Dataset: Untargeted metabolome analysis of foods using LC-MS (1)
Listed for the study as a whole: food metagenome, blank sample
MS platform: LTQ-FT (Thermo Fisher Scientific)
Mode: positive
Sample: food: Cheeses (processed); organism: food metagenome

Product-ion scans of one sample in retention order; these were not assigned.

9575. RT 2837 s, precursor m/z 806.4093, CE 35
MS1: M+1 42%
641.3621 100
491.2924 66
638.3410 43
642.4290 40
492.2938 18
326.1524 15
639.4141 13
623.3705 11
613.3685 11
542.3030 10

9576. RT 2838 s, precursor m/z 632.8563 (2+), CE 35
952.6006 100
550.3811 32
469.3542 28
313.1857 25
476.8826 18
779.3535 15
1099.6541 15
796.4238 15
582.4730 14
1052.6437 14

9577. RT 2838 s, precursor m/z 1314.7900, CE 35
1295.8710 100
1288.7689 33
1083.6890 25
1279.7296 18
1287.0636 15
1259.3013 15
1094.7725 12
1283.1401 12
1296.4895 10
1293.6805 10

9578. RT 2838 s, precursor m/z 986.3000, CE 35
970.1090 100
623.7234 55
951.7490 51
406.3266 49
738.6205 35
971.2020 35
454.3688 28
722.9052 23
924.5997 23
635.0268 18

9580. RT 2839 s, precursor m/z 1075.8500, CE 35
1026.4291 100
975.5122 72
784.1293 62
1043.5083 50
715.2230 26
910.6178 22
853.0205 22
1011.5703 22
828.4792 19
963.6554 6

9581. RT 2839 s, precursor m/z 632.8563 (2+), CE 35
952.6467 100
550.3781 35
469.3984 34
313.2573 21
476.8522 21
582.4964 19
779.3325 18
1052.6597 17
536.4819 16
1099.7018 15

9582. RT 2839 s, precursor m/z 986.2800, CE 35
901.1644 100
791.9275 98
968.7761 87
804.8628 73
760.7971 55
638.3134 52
913.5817 42
899.8104 37
928.2686 30
757.6445 19

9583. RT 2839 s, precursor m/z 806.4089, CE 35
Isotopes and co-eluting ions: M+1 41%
642.3686 100
492.2595 54
491.3051 40
639.4045 38
641.5094 32
643.4288 23
614.4870 12
640.4730 12
638.5059 12
789.4485 11

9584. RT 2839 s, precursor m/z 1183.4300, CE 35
1150.9495 100
1158.9452 52
616.3984 46
1164.9801 39
783.5312 38
942.6803 28
985.1158 24
857.0522 24
683.2395 23
1151.6304 22

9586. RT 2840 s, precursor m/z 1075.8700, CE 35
1036.8870 100
1034.2203 85
754.2858 58
901.6355 52
825.4746 30
328.3040 25
815.1572 23
999.8588 23
786.2501 21
719.7823 21

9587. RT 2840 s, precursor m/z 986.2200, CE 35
968.3286 100
496.0417 51
791.9216 45
781.6064 43
774.4996 35
951.8105 31
672.9299 27
725.5255 27
884.6771 22
724.6710 17

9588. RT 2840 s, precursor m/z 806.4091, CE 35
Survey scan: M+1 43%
642.3969 100
492.3344 69
643.3838 52
639.3744 42
491.3754 41
641.5078 31
640.5099 24
493.3564 20
326.0968 17
614.3605 15

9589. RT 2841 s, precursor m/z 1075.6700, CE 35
901.6525 100
1033.3979 37
1040.8389 25
924.2522 21
1057.7228 15
782.3439 13
1011.6589 10
944.4409 9
556.4767 8
643.2005 6

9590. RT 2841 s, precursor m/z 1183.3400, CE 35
1144.7627 100
972.3926 64
994.2686 60
978.0338 54
748.0839 49
859.5879 28
1165.6917 24
1149.2902 23
898.8922 19
809.1970 19

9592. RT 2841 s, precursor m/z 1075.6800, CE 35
901.5696 100
1055.4025 30
977.2742 23
682.4075 21
792.0419 21
1008.6814 19
940.4733 14
1060.7111 14
661.3276 11
896.8220 11

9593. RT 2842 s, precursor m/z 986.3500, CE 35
942.5848 100
929.7561 48
916.5570 28
969.7057 28
791.8293 25
903.2891 23
917.6124 22
919.3564 19
783.3944 17
870.3969 12

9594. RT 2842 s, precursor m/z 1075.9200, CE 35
1035.8042 100
1033.8878 84
1054.7781 77
1055.3965 54
1017.1498 51
1051.0204 43
725.0745 42
1061.6578 42
900.1476 39
661.2557 33

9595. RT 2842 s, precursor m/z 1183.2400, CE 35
632.6237 100
742.5454 96
1126.4381 71
1151.0824 64
1161.0464 56
978.7871 40
801.3073 38
583.3952 36
871.5625 33
496.6690 30

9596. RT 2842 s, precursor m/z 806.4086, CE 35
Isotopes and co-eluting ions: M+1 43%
642.4033 100
492.2919 68
491.3135 43
643.4977 36
641.5051 35
639.4063 35
638.4772 17
614.4978 15
624.3290 14
543.3483 14

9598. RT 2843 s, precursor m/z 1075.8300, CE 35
1009.6333 100
1031.8734 86
1053.9686 68
901.6543 64
900.7385 59
1035.1191 53
1056.3309 46
979.5977 46
792.0295 41
743.4729 38

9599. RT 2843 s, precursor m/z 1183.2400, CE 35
1103.3853 100
1070.9976 79
617.3530 36
782.7800 29
748.3630 29
1164.5479 29
654.4587 23
766.8612 22
1037.8818 19
795.2135 19

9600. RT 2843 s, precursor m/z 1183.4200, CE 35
1169.4470 100
1152.3135 73
1083.6854 47
979.5051 40
953.8621 38
1096.7368 19
899.9347 15
1160.2458 15
526.7037 13
1162.8859 13

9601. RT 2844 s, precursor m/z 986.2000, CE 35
941.8983 100
864.9927 83
749.4125 80
615.4773 63
620.9794 57
825.4520 46
510.8561 32
730.8691 30
788.3359 29
936.6937 20

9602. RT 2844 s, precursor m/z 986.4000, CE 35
726.3276 100
964.1794 92
682.9120 74
936.1310 70
755.6978 65
965.8042 61
684.6378 57
785.8600 51
786.5497 49
743.7863 43

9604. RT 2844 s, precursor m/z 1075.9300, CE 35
1037.3035 100
1036.0413 77
1028.8004 39
901.5199 36
1038.8925 35
1060.9946 28
791.9680 27
1014.8870 24
547.8911 18
742.0050 16

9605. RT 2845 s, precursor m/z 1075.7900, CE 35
1055.3601 100
1058.6509 42
1043.3981 41
855.8373 32
1066.0385 23
1009.5260 19
994.5603 19
770.8199 13
986.2064 12
1021.6675 12

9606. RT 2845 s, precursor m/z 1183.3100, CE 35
1151.4078 100
1150.1029 71
863.3510 47
736.2303 40
743.7219 37
1152.9319 37
1022.9668 34
731.3729 32
561.4171 30
1110.3136 29

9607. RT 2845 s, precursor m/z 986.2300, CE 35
965.8142 100
825.9895 53
963.4302 46
969.7743 36
577.1409 35
966.9062 30
857.4653 26
896.0845 24
968.3638 24
720.5916 23

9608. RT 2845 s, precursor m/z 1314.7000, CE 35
1295.8992 100
1083.3606 69
1279.9979 33
1286.8831 32
1296.9645 29
1240.6396 29
1259.5687 27
1288.7280 26
1130.2045 17
898.3641 15

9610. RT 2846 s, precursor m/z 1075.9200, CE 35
1035.1858 100
584.4406 32
900.3073 18
817.5227 16
1039.8252 15
676.9556 13
902.0009 12
910.1943 10
1032.9111 8
1057.9310 8

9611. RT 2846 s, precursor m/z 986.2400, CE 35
966.8721 100
961.4858 38
944.6750 37
941.5250 17
977.8501 16
824.6598 11
969.6160 8
865.9193 8
889.4990 8
625.4848 7

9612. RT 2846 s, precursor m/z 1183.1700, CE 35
1162.6267 100
1165.6345 36
1035.9727 30
647.6183 27
882.6460 16
1081.0676 15
941.6968 14
999.1343 10
1010.3613 9
827.7876 8

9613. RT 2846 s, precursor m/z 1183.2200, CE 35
980.1565 100
1083.5784 99
1139.0779 63
1107.3513 56
1069.3500 55
441.3693 48
856.1554 34
713.5646 22
977.6415 21
923.6932 20

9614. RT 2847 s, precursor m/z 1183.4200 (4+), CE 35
1999.6234 100
1828.0004 76
1983.9513 67
1294.4847 30
1976.3427 29
1920.7289 28
1851.9447 27
1950.5789 26
1902.5934 26
1862.7267 25

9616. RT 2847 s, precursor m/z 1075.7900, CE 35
901.6324 100
1015.6415 53
1058.2157 40
755.8638 39
759.1536 39
632.9927 36
999.2555 35
940.3857 34
1047.7745 27
942.3236 26

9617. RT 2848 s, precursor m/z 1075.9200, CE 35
962.1187 100
719.5975 73
476.4032 43
1058.7496 42
576.7802 32
677.9868 30
1041.8511 30
901.7418 28
513.4175 20
898.5001 18

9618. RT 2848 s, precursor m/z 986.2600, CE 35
965.6581 100
969.7338 64
957.8538 47
868.0654 40
941.9175 31
970.4980 25
744.0892 16
881.9376 16
955.2981 15
943.8541 13

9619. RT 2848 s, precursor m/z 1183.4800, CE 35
1150.5398 100
1080.3750 45
1152.0996 43
1159.6512 34
1102.4685 28
785.9802 25
900.4310 25
1104.3422 24
1168.1624 23
1094.6841 19

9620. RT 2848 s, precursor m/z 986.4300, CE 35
969.9015 100
825.9716 95
971.1846 94
965.6199 92
929.8539 92
958.0701 89
954.5289 77
919.5874 65
901.1804 65
748.4354 59

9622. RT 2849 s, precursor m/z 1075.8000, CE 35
1035.5916 100
1054.9968 47
1017.3474 28
1056.5581 27
1034.2498 24
826.2477 22
966.3180 21
901.4702 20
1038.6321 15
842.9602 15

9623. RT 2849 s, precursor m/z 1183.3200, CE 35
1166.6096 100
1167.5005 88
1083.5721 75
1158.7515 72
1076.0835 34
907.4708 22
1159.7180 22
812.7948 22
952.0333 20
906.2317 20

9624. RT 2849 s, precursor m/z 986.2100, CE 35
929.9867 100
624.5532 83
700.3475 78
936.8820 67
748.5293 67
617.6388 60
968.5159 58
783.2363 53
632.3833 41
723.3456 39

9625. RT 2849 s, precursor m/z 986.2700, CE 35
966.3625 100
895.6061 36
742.9341 34
644.8605 17
723.4222 10
754.4667 8
725.2596 8
450.0856 8
628.3109 6
839.7950 6

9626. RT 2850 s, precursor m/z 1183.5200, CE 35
1150.5623 100
1152.0413 59
1061.7703 37
1077.6354 30
1032.5466 30
1114.9138 27
742.4850 24
1062.5205 22
1143.6699 22
1071.7618 19

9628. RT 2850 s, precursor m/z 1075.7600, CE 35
901.6776 100
909.6288 54
1040.5515 34
920.1058 28
1053.2520 28
746.7477 27
574.5308 26
1009.6849 24
1013.4590 22
594.7866 22

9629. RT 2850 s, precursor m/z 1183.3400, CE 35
1159.0029 100
1077.8416 47
1160.1482 35
1152.8606 22
635.9561 19
814.8312 18
900.8383 18
1165.7802 18
1083.6665 18
1099.5618 18

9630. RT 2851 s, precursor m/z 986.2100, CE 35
959.4773 100
969.5865 94
868.0021 77
888.6027 33
826.6194 31
941.9982 28
789.6295 25
949.8184 17
551.7683 17
968.4695 17

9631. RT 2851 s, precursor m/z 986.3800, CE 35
964.2972 100
969.9518 73
964.9552 68
930.0116 64
959.4733 47
880.9355 29
918.7302 21
786.4001 16
742.4679 15
577.2943 15

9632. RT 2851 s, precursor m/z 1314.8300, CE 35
1295.9188 100
1288.6949 67
1083.4177 42
1217.7285 29
1279.7351 15
1265.2224 13
1151.8726 11
1182.0225 11
1240.5010 11
1188.8657 10

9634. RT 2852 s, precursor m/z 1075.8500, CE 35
1038.1846 100
754.3162 84
825.6075 78
857.8011 55
874.4890 40
1059.9740 38
653.4558 34
1056.1726 31
911.3306 26
1058.4092 25

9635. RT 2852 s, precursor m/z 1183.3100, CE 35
940.8846 100
617.7736 56
1146.6399 39
1152.0474 17
791.9709 7

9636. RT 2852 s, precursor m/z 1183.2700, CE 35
1134.0044 100
1095.3745 87
1069.3755 86
725.5379 83
1149.8005 69
819.7324 63
919.7395 45
864.5497 43
1152.8265 34
1065.7476 33

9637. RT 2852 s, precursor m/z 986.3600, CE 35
965.8566 100
900.6033 43
901.9835 37
964.3990 36
946.5837 33
866.2917 31
937.0081 27
919.0106 26
965.1233 25
915.5503 22

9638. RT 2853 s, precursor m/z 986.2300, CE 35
873.7040 100
854.4204 98
966.3425 54
967.2714 51
968.2950 33
733.5515 30
744.5930 24
855.6599 14
732.0607 14
636.4788 12

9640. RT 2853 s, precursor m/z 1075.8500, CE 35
901.8236 100
965.1367 96
865.3129 88
954.0623 88
934.0474 75
615.6981 72
1053.4563 68
898.7665 67
992.3358 60
742.5065 57

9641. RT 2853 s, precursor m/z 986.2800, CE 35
929.5496 100
971.5933 97
916.3567 50
711.7452 45
874.4314 39
743.4913 39
723.3936 37
922.4043 22
546.2228 20
958.8047 18

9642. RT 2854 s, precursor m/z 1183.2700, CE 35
1038.0660 100
887.7720 71
1002.3568 58
811.4899 57
1020.5439 41
742.7228 35
1072.8772 32
1065.5088 26
1035.6194 18
1068.3684 11

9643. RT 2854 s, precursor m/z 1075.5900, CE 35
1036.2942 100
1054.0521 58
734.2386 44
901.7162 44
828.3275 30
662.5316 24
559.6207 24
887.6385 24
1057.4570 21
1010.5049 20

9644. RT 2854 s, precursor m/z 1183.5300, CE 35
1083.7854 100
1137.3827 67
1159.9546 64
830.0742 51
1158.8174 47
1064.8035 44
1100.1853 42
989.5161 42
863.6263 40
1060.7834 40

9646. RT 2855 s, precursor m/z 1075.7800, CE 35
1042.6016 100
901.5793 90
1011.2686 85
938.0298 82
643.3701 67
838.3966 67
532.5026 66
829.5896 64
893.8259 60
841.4989 46

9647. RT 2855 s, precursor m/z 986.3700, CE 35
730.5011 100
937.8759 60
915.6034 44
742.5797 36
898.9772 30
888.5062 27
754.4874 26
935.5946 26
777.0414 23
761.2877 19

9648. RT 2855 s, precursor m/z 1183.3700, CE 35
1158.3429 100
972.2858 48
758.8047 48
1023.2576 43
995.6846 39
1061.5546 29
1028.4941 22
975.3097 21
1024.4822 20
1092.8750 17

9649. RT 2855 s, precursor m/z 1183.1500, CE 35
1121.7974 100
1166.8289 95
1168.8621 90
582.2941 76
1062.3196 63
1149.5422 49
926.4276 42
967.6765 40
972.8683 35
934.7646 32

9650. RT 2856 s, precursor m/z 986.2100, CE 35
887.3237 100
967.4969 97
665.7214 68
888.1517 53
771.6426 30
882.6686 29
840.8284 27
787.4928 27
883.9131 23
716.5271 19

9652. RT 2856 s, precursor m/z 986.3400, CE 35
917.6647 100
514.4292 93
578.5222 90
915.7268 89
889.5653 80
478.5020 58
466.2613 49
857.3409 37
838.4836 35
941.5833 35

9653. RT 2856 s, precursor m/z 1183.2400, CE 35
1158.6431 100
1091.3953 67
950.3821 60
792.6700 54
864.5607 46
990.9523 45
951.5709 42
1151.9169 38
1095.5443 32
731.7697 29

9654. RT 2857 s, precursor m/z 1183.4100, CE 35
863.6608 100
800.5218 62
1094.1742 58
899.5154 31
595.4163 27
918.5896 26
950.5073 25
1070.5803 22
641.3912 22
964.8920 21

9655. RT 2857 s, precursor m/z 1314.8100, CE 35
1289.0330 100
1264.2429 58
1240.4509 32
1084.3175 28
1205.5408 23
1297.0403 23
1023.3475 14
1096.9382 12
1290.0023 11
1153.0320 11

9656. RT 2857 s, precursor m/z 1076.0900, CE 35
1056.2908 100
916.2479 76
442.3711 48
373.0544 46
1013.6243 38
906.2820 38
972.5107 36
1059.8496 33
1012.5898 33
566.5879 32

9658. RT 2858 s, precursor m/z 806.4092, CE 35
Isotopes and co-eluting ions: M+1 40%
641.3656 100
491.3312 66
638.4395 38
613.4612 16
326.1508 14
473.3456 11
542.4473 10
623.4047 9
524.2604 8
788.4828 8

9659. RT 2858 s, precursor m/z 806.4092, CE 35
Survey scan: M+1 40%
641.3616 100
491.2761 80
642.3618 35
638.3987 34
492.3824 22
326.1699 17
473.2253 13
639.4538 12
613.3812 12
542.2936 11

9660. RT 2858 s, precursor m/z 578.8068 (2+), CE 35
682.4183 100
475.2587 53
1007.5637 32
504.3349 14
554.3228 10
603.4172 9
908.3997 7
716.3411 3

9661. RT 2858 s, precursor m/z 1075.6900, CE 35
1057.6191 100
864.4722 72
943.5337 59
1047.7288 58
787.5491 53
920.4490 52
796.3369 49
886.5015 41
1030.6451 39
585.1632 37

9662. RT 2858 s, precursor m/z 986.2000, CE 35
941.6735 100
938.5255 46
560.0140 31
463.0594 26
710.3351 25
969.0669 24
821.4463 18
700.3215 16
855.7283 16
850.6982 15

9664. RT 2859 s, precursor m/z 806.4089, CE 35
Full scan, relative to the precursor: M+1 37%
641.3660 100
491.3557 62
638.3522 32
613.4700 15
326.2678 14
473.2750 11
542.3701 9
623.4169 9
788.4260 8
524.2745 7

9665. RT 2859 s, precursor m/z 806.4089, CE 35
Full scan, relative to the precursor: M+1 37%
641.3750 100
491.2796 73
638.3544 35
642.4272 33
492.2667 19
613.5226 15
326.1163 14
639.3815 14
473.2545 13
542.2788 8

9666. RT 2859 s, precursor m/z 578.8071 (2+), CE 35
682.4232 100
475.3698 58
1007.5663 34
504.2766 12
554.3439 8
908.4737 7
603.3836 7

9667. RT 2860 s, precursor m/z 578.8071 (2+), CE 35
682.4623 100
475.2519 63
1007.5547 34
504.4628 16
683.5334 16
554.3820 10
603.3370 10
1008.6274 6
908.5867 6
476.2913 5

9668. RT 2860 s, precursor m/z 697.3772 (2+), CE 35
1081.6455 100
469.3618 45
1063.6339 33
614.9652 32
541.3444 28
582.5313 27
313.2193 24
532.3824 23
925.4505 19
908.4741 16

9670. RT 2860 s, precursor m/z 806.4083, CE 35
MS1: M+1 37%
641.3339 100
491.3508 68
638.3393 37
326.1233 16
613.4101 14
542.3127 12
473.2937 12
623.4598 10
788.4636 9
524.3934 8

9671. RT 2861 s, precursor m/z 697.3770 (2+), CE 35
1081.6592 100
469.3639 51
1063.6101 42
541.3933 41
614.8723 35
532.5505 28
313.1931 21
925.4771 18
582.4497 17
908.4600 17

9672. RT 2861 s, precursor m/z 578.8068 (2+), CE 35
682.4506 100
475.2491 54
1007.6191 35
504.3278 12
554.3536 10
603.3862 9
908.5748 7

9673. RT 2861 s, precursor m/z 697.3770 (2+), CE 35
1081.6725 100
615.0717 57
541.4921 49
469.3499 44
1082.6909 43
1063.7156 36
313.2591 32
582.4996 24
908.4343 23
925.4665 22

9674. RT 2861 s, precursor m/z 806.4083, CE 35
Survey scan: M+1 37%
641.3661 100
491.2387 70
642.3818 35
638.3785 34
492.3971 17
326.1185 14
613.3898 13
639.3723 12
788.3994 9
542.3312 9

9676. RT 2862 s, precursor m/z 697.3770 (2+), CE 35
1081.6438 100
469.3453 52
614.9321 46
541.3696 37
1063.6659 32
313.1453 21
532.3506 20
908.4258 19
582.4722 18
583.4328 15

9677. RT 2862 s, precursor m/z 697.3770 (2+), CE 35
1081.6163 100
469.3424 54
614.9070 52
1082.7159 51
1063.6708 43
541.5405 43
313.2233 30
582.5681 29
532.3263 24
794.4875 22

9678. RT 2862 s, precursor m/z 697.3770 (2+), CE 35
1081.6305 100
1082.6914 82
469.3931 69
615.1955 68
541.6035 65
1063.6780 47
313.2827 46
1064.6611 36
583.5285 30
532.8997 26

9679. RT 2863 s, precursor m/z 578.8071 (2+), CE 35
682.4240 100
475.2407 58
1007.5825 31
504.3174 16
683.4976 15
554.3768 10
603.3673 9
908.5178 7
1008.7244 5
476.3090 4

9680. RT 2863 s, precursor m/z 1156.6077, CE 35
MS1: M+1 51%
1007.5454 100
682.4083 89
583.4951 16
654.4514 16
1057.5333 12
960.4583 11
908.5186 11
455.3284 7
1138.6301 6
979.6392 5

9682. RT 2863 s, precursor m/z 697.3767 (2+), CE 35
1081.6865 100
615.0497 64
469.3755 61
541.5384 59
1082.6863 48
1063.6538 41
313.1646 37
908.4346 32
532.6911 29
582.4498 28

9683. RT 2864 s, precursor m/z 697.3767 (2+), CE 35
1081.6882 100
615.0580 67
469.3709 61
1082.6790 55
541.5516 45
1063.7009 39
313.1409 36
532.6767 27
1064.7239 25
925.4241 21

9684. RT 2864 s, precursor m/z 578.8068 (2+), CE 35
682.4778 100
475.2944 56
1007.5742 34
504.3453 19
683.5565 16
603.3142 9
554.4980 8
1008.7171 8
908.4629 6
476.3493 4

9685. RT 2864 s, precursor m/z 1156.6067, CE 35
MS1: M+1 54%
1007.5608 100
682.4041 83
583.3898 16
654.4801 13
1057.5819 12
960.5087 10
908.5831 10
1138.5154 8
585.4155 5
455.3823 4

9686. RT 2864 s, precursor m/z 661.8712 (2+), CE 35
1079.0148 100
340.9619 74
605.1608 56
520.7703 55
515.2305 50
505.0936 49
1050.4476 49
645.7231 49
634.3942 40
489.6259 34

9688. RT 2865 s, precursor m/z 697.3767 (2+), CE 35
1081.6348 100
541.5782 60
1082.6597 56
469.3254 55
614.8956 49
532.6075 49
615.5096 34
1063.6412 32
313.1873 29
583.5173 27

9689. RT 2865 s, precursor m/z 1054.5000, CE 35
894.0095 100
1036.8833 95
1036.1816 74
938.8263 66
1037.6270 57
940.3748 56
473.2914 55
939.5834 46
906.7523 37
741.6053 35

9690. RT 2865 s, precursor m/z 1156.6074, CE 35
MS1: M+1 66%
1007.5577 100
682.4312 72
583.4307 17
654.5737 15
1057.5951 11
908.4674 10
1138.6028 8
960.5149 8
455.3779 5
603.3209 4

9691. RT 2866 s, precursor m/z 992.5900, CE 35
719.7669 100
702.6296 65
759.5841 56
393.3056 51
677.8285 48
975.8114 41
690.9901 36
904.0416 35
964.5505 26
563.1006 20

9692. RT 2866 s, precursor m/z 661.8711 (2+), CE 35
1026.9194 100
626.4925 35
496.4962 30
643.4276 25
588.3535 22
599.5031 17
478.3419 16
1246.7300 14
294.0041 14
1315.4674 14

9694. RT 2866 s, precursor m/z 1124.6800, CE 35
1080.5120 100
985.4861 75
999.9500 70
1106.7679 65
1099.0564 61
868.4618 55
1088.9041 47
1094.7206 46
620.4264 42
905.5150 32
